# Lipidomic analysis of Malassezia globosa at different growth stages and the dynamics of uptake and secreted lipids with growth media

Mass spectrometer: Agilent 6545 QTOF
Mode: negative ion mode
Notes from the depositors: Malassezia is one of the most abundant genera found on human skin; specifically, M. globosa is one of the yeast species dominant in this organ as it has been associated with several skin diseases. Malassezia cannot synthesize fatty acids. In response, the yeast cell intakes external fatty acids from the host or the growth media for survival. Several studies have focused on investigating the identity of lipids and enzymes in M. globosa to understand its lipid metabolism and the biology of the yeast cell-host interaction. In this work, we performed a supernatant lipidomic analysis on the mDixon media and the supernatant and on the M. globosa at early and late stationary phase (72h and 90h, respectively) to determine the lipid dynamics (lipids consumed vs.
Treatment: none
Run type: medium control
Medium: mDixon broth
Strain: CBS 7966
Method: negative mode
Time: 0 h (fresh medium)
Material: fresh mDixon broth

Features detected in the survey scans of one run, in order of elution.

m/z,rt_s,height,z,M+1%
315.076,451,1.1e3,-,-
453.329,451,1.0e3,-,-
482.338,451,1.0e3,-,-
481.335,451,1.7e3,-,-
499.307,451,1.6e3,-,-
723.563,451,1.1e3,-,-
305.250,451,1.0e3,-,-
368.267,451,1.9e3,-,-
473.311,451,1.9e3,-,-
472.314,451,1.3e3,-,-
959.815,451,1.1e3,-,-
449.311,452,2.7e3,1,40
442.303,452,2.4e3,-,-
400.261,452,2.0e3,-,-
481.283,452,1.7e3,-,-
443.350,452,1.7e3,-,-
373.258,452,1.7e3,-,-
328.259,452,1.6e3,-,-
665.518,452,1.6e3,1,56
396.265,452,1.6e3,-,-
435.295,452,1.6e3,1,45
489.279,452,1.5e3,1,51
241.145,452,1.4e3,-,-
725.643,452,1.4e3,1,62
473.284,452,1.3e3,-,-
735.563,452,1.3e3,-,-
313.219,452,1.2e3,-,-
371.263,452,1.2e3,-,-
704.516,452,1.1e3,-,-
405.269,452,1.1e3,-,-
526.289,452,9.8e2,-,-
381.175,452,2.6e3,-,-
387.255,452,2.5e3,-,-
719.565,452,2.4e3,-,-
130.000,452,2.3e3,-,-
146.012,452,2.2e3,-,-
692.553,452,2.0e3,-,-
191.016,452,1.9e3,-,-
239.096,452,1.9e3,-,-
691.518,452,1.8e3,-,-
202.019,452,1.6e3,-,-
471.261,452,1.6e3,-,-
940.761,452,1.6e3,-,-
175.021,452,1.5e3,-,-
428.268,452,1.5e3,-,-
718.569,452,1.5e3,-,-
397.262,452,1.4e3,-,-
455.302,452,1.4e3,-,-
959.777,452,1.3e3,-,-
322.216,452,1.1e3,-,-
690.554,452,1.1e3,-,-
498.313,452,1.1e3,-,-
696.569,452,1.1e3,-,-
353.288,452,1.0e3,-,-
132.016,452,2.7e3,-,-
465.307,452,2.6e3,-,-
303.201,452,2.6e3,-,-
139.007,452,2.6e3,-,-
147.008,452,2.5e3,-,-
353.202,452,2.4e3,-,-
691.552,452,2.4e3,-,-
745.508,452,2.4e3,1,56
366.252,452,2.4e3,-,-
609.511,452,2.3e3,1,56
459.294,452,2.3e3,1,35
463.327,452,2.2e3,1,41
465.343,452,2.0e3,1,29
470.265,452,1.9e3,-,-
483.314,452,1.7e3,1,43
103.002,452,1.7e3,-,-
744.510,452,1.7e3,-,-
647.511,452,1.6e3,-,-
470.316,452,1.6e3,-,-
455.285,452,1.6e3,-,-
939.753,452,1.5e3,-,-
723.597,452,1.4e3,1,68
461.311,452,1.4e3,-,-
466.308,452,1.4e3,-,-
279.278,452,1.3e3,-,-
901.770,452,1.2e3,-,-
379.149,452,1.2e3,-,-
706.516,452,1.1e3,-,-
386.260,452,1.1e3,-,-
431.263,452,1.1e3,-,-
454.305,452,1.1e3,-,-
747.521,452,1.1e3,-,-
736.562,452,1.1e3,-,-
499.325,452,1.0e3,-,-
487.325,452,1.0e3,-,-
279.333,452,1.0e3,-,-
104.998,452,9.8e2,-,-
482.279,453,2.7e3,-,-
717.494,453,2.5e3,1,42
707.546,453,2.5e3,1,46
424.298,453,2.2e3,-,-
279.233,453,2.1e3,-,-
669.581,453,2.0e3,1,59
941.765,453,2.0e3,1,70
399.294,453,2.0e3,1,29
104.021,453,2.0e3,-,-
218.031,453,1.9e3,-,-
705.515,453,1.5e3,-,-
283.288,453,1.5e3,-,-
352.256,453,1.4e3,-,-
716.496,453,1.4e3,-,-
457.316,453,1.4e3,-,-
421.278,453,1.3e3,1,40
174.024,453,1.3e3,-,-
981.864,453,1.3e3,1,61
706.548,453,1.3e3,-,-
161.007,453,1.3e3,-,-
353.217,453,1.2e3,-,-
959.802,453,1.1e3,1,53
1302.992,453,1.1e3,1,100
482.316,453,1.1e3,-,-
454.290,453,9.8e2,-,-
512.270,453,9.6e2,-,-
718.534,453,9.6e2,-,-
321.212,453,2.9e3,-,-
410.329,453,2.8e3,-,-
469.284,453,2.8e3,-,-
381.248,453,2.6e3,1,29
429.267,453,2.5e3,-,-
397.228,453,2.5e3,-,-
117.000,453,2.3e3,-,-
458.277,453,2.1e3,-,-
459.275,453,2.0e3,1,36
720.568,453,1.9e3,-,-
471.308,453,1.7e3,-,-
190.019,453,1.7e3,-,-
219.028,453,1.6e3,-,-
913.754,453,1.5e3,-,-
467.268,453,1.5e3,-,-
382.237,453,1.4e3,-,-
475.325,453,1.3e3,-,-
430.268,453,1.3e3,-,-
509.254,453,1.3e3,-,-
456.304,453,1.3e3,-,-
471.382,453,1.3e3,-,-
447.296,453,1.3e3,-,-
513.269,453,1.2e3,-,-
394.264,453,1.2e3,-,-
410.260,453,1.2e3,-,-
370.267,453,1.1e3,-,-
221.154,453,1.1e3,-,-
262.038,453,9.8e2,-,-
372.263,453,9.7e2,-,-
411.208,453,9.6e2,-,-
410.281,453,1.7e3,-,-
382.179,453,1.3e3,-,-
423.350,453,1.3e3,-,-
365.238,453,1.2e3,-,-
422.232,453,1.2e3,-,-
453.270,453,1.2e3,-,-
417.225,453,1.2e3,-,-
217.035,453,1.2e3,-,-
902.774,453,1.2e3,-,-
591.465,453,1.1e3,-,-
497.316,453,1.0e3,-,-
474.313,453,9.8e2,-,-
457.300,454,2.8e3,-,-
115.921,454,1.8e3,-,-
299.027,454,1.2e3,-,-
700.517,454,1.9e3,-,-
513.310,454,1.1e3,-,-
477.341,454,1.1e3,-,-
701.520,455,1.4e3,-,-
149.008,455,1.1e3,-,-
240.061,455,9.9e2,-,-
109.041,455,1.9e3,-,-
297.048,455,1.0e3,-,-
417.324,456,2.9e3,1,23
223.029,456,2.6e3,1,25
416.326,456,1.0e3,-,-
119.025,456,1.0e3,-,-
130.000,458,2.5e3,-,-
125.899,458,1.6e3,-,-
248.025,458,1.0e3,-,-
247.024,459,1.1e3,-,-
219.049,459,9.7e2,-,-
186.007,459,1.5e3,-,-
157.015,459,2.4e3,-,-
232.013,459,1.5e3,-,-
187.004,460,1.5e3,-,-
249.020,460,1.3e3,-,-
233.009,460,1.3e3,-,-
104.997,460,1.3e3,-,-
249.022,460,1.2e3,-,-
175.003,460,2.3e3,-,-
239.061,462,1.8e3,-,-
383.318,462,1.0e3,-,-
440.269,463,2.6e3,-,-
417.324,463,2.2e3,1,36
165.041,463,2.1e3,-,-
223.029,463,1.8e3,-,-
563.506,463,1.1e3,-,-
451.327,463,1.9e3,-,-
314.080,464,1.0e3,-,-
412.258,464,9.8e2,-,-
396.350,464,2.4e3,1,31
410.329,464,1.1e3,-,-
132.924,464,1.9e3,-,-
484.277,464,1.8e3,-,-
789.621,465,1.1e3,1,69
762.602,466,1.7e3,-,-
429.266,466,1.4e3,1,40
747.618,466,1.5e3,-,-
735.582,466,1.1e3,-,-
221.025,468,1.0e3,-,-
116.026,468,1.1e3,-,-
813.601,468,1.1e3,-,-
499.309,469,1.1e3,-,-
105.017,469,1.8e3,-,-
103.001,470,1.8e3,-,-
765.569,470,1.2e3,1,63
128.998,471,1.3e3,-,-
725.644,471,1.6e3,-,-
805.984,471,1.1e3,-,-
488.313,472,2.0e3,-,-
955.971,473,1.9e3,1,19
174.024,474,1.2e3,-,-
136.862,474,1.5e3,-,-
246.027,474,1.4e3,-,-
156.014,475,1.2e3,-,-
104.997,475,1.1e3,-,-
109.041,477,1.2e3,-,-
190.019,477,1.5e3,-,-
473.275,478,1.1e3,-,-
112.007,478,9.9e2,-,-
457.262,478,9.9e2,-,-
125.899,478,1.8e3,-,-
247.024,478,1.5e3,-,-
428.269,478,1.2e3,-,-
146.012,479,1.4e3,-,-
429.266,480,1.4e3,-,-
129.021,480,1.5e3,-,-
169.833,480,1.0e3,-,-
161.005,481,9.9e2,-,-
130.000,483,2.8e3,-,-
147.009,483,1.9e3,-,-
182.989,484,1.9e3,-,-
255.233,484,1.9e3,-,-
220.027,484,9.9e2,-,-
175.021,484,1.6e3,-,-
245.030,484,1.1e3,-,-
107.025,485,1.3e3,-,-
293.179,485,1.4e3,-,-
231.012,486,1.0e3,-,-
234.027,486,1.3e3,-,-
709.151,487,9.8e2,-,-
187.004,487,2.1e3,-,-
235.023,487,1.2e3,-,-
113.003,488,1.5e3,-,-
177.017,488,1.2e3,-,-
218.014,489,1.1e3,-,-
174.828,489,1.1e3,-,-
249.021,490,1.9e3,-,-
295.265,491,2.6e3,1,31
293.178,491,1.2e3,-,-
460.314,491,1.1e3,-,-
172.830,493,1.7e3,-,-
232.013,494,1.8e3,-,-
103.002,494,1.4e3,-,-
230.016,495,9.9e2,-,-
262.039,495,1.1e3,-,-
148.008,496,1.1e3,-,-
174.007,496,2.7e3,-,-
233.009,496,2.1e3,-,-
247.025,497,1.3e3,-,-
220.028,498,1.0e3,-,-
177.002,498,9.9e2,-,-
770.522,498,1.1e3,-,-
170.833,499,1.8e3,-,-
159.022,500,9.9e2,-,-
172.830,500,1.5e3,-,-
201.022,501,2.2e3,-,-
708.523,501,1.8e3,1,53
217.036,503,9.9e2,-,-
123.902,504,1.9e3,-,-
248.024,504,1.8e3,-,-
104.997,505,1.6e3,-,-
116.026,506,1.3e3,-,-
160.009,506,1.0e3,-,-
156.015,506,1.0e3,-,-
234.026,507,1.3e3,-,-
255.232,508,1.0e3,-,-
168.836,509,1.4e3,-,-
709.152,510,1.2e3,-,-
112.007,510,1.0e3,-,-
191.016,511,1.2e3,-,-
516.324,511,1.2e3,-,-
173.010,513,1.1e3,-,-
149.006,513,1.2e3,-,-
982.990,514,2.8e3,-,-
186.007,514,1.5e3,-,-
136.862,514,1.1e3,-,-
246.027,515,1.5e3,-,-
219.028,515,1.5e3,-,-
231.013,515,1.3e3,-,-
104.997,515,1.1e3,-,-
232.013,516,1.7e3,-,-
161.004,516,1.1e3,-,-
174.828,516,1.0e3,-,-
515.323,517,2.9e3,-,-
514.326,517,2.0e3,-,-
531.318,517,1.2e3,-,-
149.009,519,2.5e3,-,-
461.332,519,1.1e3,-,-
294.181,519,1.1e3,-,-
416.327,520,1.5e3,-,-
395.264,520,9.7e2,-,-
441.288,520,1.9e3,-,-
265.149,520,1.8e3,-,-
725.643,520,2.2e3,1,48
460.332,520,1.9e3,-,-
329.271,520,1.8e3,1,26
471.277,520,1.7e3,-,-
505.334,520,1.5e3,1,45
309.175,520,1.4e3,-,-
401.273,520,1.1e3,1,39
725.574,520,1.1e3,1,52
458.280,520,9.8e2,-,-
451.294,521,2.3e3,-,-
337.206,521,2.1e3,1,24
414.273,521,1.7e3,-,-
297.154,521,1.6e3,-,-
681.551,521,1.6e3,1,69
284.300,521,1.6e3,-,-
653.538,521,1.5e3,-,-
489.280,521,1.4e3,-,-
729.180,521,1.3e3,-,-
485.296,521,1.2e3,-,-
417.283,521,1.2e3,-,-
383.191,521,1.2e3,-,-
451.327,521,1.2e3,-,-
421.228,521,2.0e3,1,21
351.253,521,1.7e3,-,-
383.318,521,1.3e3,-,-
423.295,521,1.1e3,-,-
639.541,521,1.1e3,-,-
459.278,521,1.1e3,-,-
459.294,521,1.1e3,-,-
680.552,521,9.8e2,-,-
568.541,521,2.0e3,-,-
409.280,521,1.5e3,-,-
493.373,521,1.4e3,-,-
314.080,521,1.3e3,-,-
381.233,521,1.2e3,-,-
591.464,521,1.2e3,1,50
477.343,522,1.1e3,-,-
639.165,522,1.0e3,1,44
565.380,522,1.0e3,1,56
236.105,522,1.1e3,-,-
743.599,522,9.6e2,-,-
661.441,522,2.5e3,1,42
139.007,522,1.7e3,-,-
415.325,523,1.5e3,-,-
109.041,523,1.4e3,-,-
107.025,523,9.8e2,-,-
167.038,523,9.9e2,-,-
297.049,523,9.6e2,-,-
418.327,523,1.2e3,-,-
486.293,524,1.8e3,-,-
146.012,524,1.3e3,-,-
470.281,524,1.1e3,-,-
175.021,524,1.2e3,-,-
116.928,524,1.2e3,-,-
249.021,525,1.4e3,-,-
248.025,526,1.5e3,-,-
202.998,526,9.6e2,-,-
982.990,526,2.2e3,1,25
201.023,526,1.7e3,-,-
128.999,526,1.0e3,-,-
168.836,526,1.2e3,-,-
147.009,527,1.7e3,-,-
219.028,527,1.5e3,-,-
247.025,527,1.5e3,-,-
174.007,527,2.2e3,-,-
233.009,527,1.5e3,-,-
516.324,528,1.5e3,1,40
246.026,528,1.5e3,-,-
489.311,528,1.0e3,-,-
262.039,528,9.8e2,-,-
170.833,528,1.7e3,-,-
734.538,528,1.2e3,1,65
173.011,528,1.0e3,-,-
497.293,529,1.0e3,-,-
461.310,529,9.8e2,-,-
710.538,529,1.3e3,-,-
469.296,530,1.6e3,1,40
132.924,530,1.4e3,-,-
513.305,530,9.7e2,-,-
684.521,530,9.8e2,-,-
223.029,531,1.8e3,-,-
645.511,531,1.4e3,1,55
149.009,531,1.1e3,-,-
158.975,531,1.1e3,-,-
293.179,531,1.8e3,1,27
313.080,531,1.7e3,-,-
115.920,531,1.5e3,-,-
